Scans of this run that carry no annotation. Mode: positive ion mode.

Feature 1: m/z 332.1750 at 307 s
mz,intensity
98.0239,999
98.0972,69
116.0372,209
149.0243,104
156.0627,69
180.1058,243
198.1183,160
204.9761,205
204.9877,184
233.1718,93
234.1442,71
238.1423,369
256.1569,97
272.2046,112

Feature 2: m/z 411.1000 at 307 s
mz,intensity
87.0439,107
124.0458,214
149.0152,109
149.0240,702
157.0484,574
197.0416,725
197.0553,215
206.1169,154
206.1266,191
207.0673,830
215.0929,685
237.0753,999
353.0924,129
394.2672,134

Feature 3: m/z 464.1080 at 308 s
mz,intensity
149.0243,623
167.0342,185
197.0180,110
204.9810,999
206.0225,431
207.0665,848
235.0449,218
263.0287,138
264.0658,178
265.1062,185
363.0434,455
364.0426,107
411.0399,118
429.0537,176

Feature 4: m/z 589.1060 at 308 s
mz,intensity
103.0403,142
133.0871,133
149.0268,77
207.0595,82
207.0680,64
357.0204,999
358.0227,98
393.0933,111
397.0494,119
415.0681,269
437.0826,950
455.0953,503
456.0998,157
580.2965,67

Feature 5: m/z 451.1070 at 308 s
mz,intensity
149.0234,999
167.0354,225
207.0631,473
207.0734,173
208.0648,78
220.9546,412
265.1019,73
278.9878,104
278.9998,171
355.1441,79
368.9754,331
425.2278,101
433.1423,76
434.3001,93

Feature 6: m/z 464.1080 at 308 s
mz,intensity
149.0243,772
167.0356,227
197.0129,119
204.9810,999
206.0200,206
207.0652,690
235.0438,299
263.0254,191
264.0688,132
281.0325,189
352.9973,155
363.0396,352
411.0395,133
429.0460,143

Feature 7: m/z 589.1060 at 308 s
mz,intensity
133.0872,134
149.0227,109
207.0651,214
357.0185,999
366.1573,82
376.0567,74
393.0931,318
397.0479,88
397.0642,92
415.0631,391
437.0800,757
438.0877,97
455.0919,447
455.1179,76

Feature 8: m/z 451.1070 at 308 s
mz,intensity
149.0224,758
157.0809,98
167.0322,307
167.0449,130
207.0647,999
220.9532,451
220.9672,120
265.1095,326
278.9883,210
324.9892,120
368.9715,299
369.2637,111
433.2552,100
434.3223,97

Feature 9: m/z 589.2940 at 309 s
mz,intensity
89.0626,261
110.0662,471
133.0925,277
175.0574,258
177.1162,585
341.0295,258
357.0223,999
374.2226,368
394.1075,585
418.7067,319
437.0846,393
455.1195,467
485.9140,304
503.3939,311

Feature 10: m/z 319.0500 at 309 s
mz,intensity
112.1127,236
135.1266,240
143.0886,246
146.0814,242
150.0566,242
220.1294,305
220.1387,223
230.0939,489
237.0000,474
237.1621,299
237.1689,751
238.1484,307
278.1369,999
278.1480,522

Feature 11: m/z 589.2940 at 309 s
mz,intensity
133.0843,999
145.0812,356
206.0867,345
357.0370,683
543.1498,380
546.2731,391
572.2619,458
572.4283,520

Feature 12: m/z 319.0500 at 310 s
mz,intensity
81.0721,386
93.0735,435
119.0904,499
139.1195,297
147.1175,673
155.0898,516
159.0795,297
230.1010,381
236.9987,509
237.1604,701
238.1401,334
238.1538,331
278.1327,999
278.1464,623

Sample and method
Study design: Root exudates of about 19 cover crop species were profiled by untapped LC-MS/MS in data-dependent acquisition mode. Each species has about three replicates, alongside pooled QC and blank samples. The design supports comparing exudate profiles between species.
Preparation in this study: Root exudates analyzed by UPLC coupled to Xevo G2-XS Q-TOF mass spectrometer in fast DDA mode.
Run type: pooled QC
Title: CoverCrop RootExudates LCMS/MS DDA
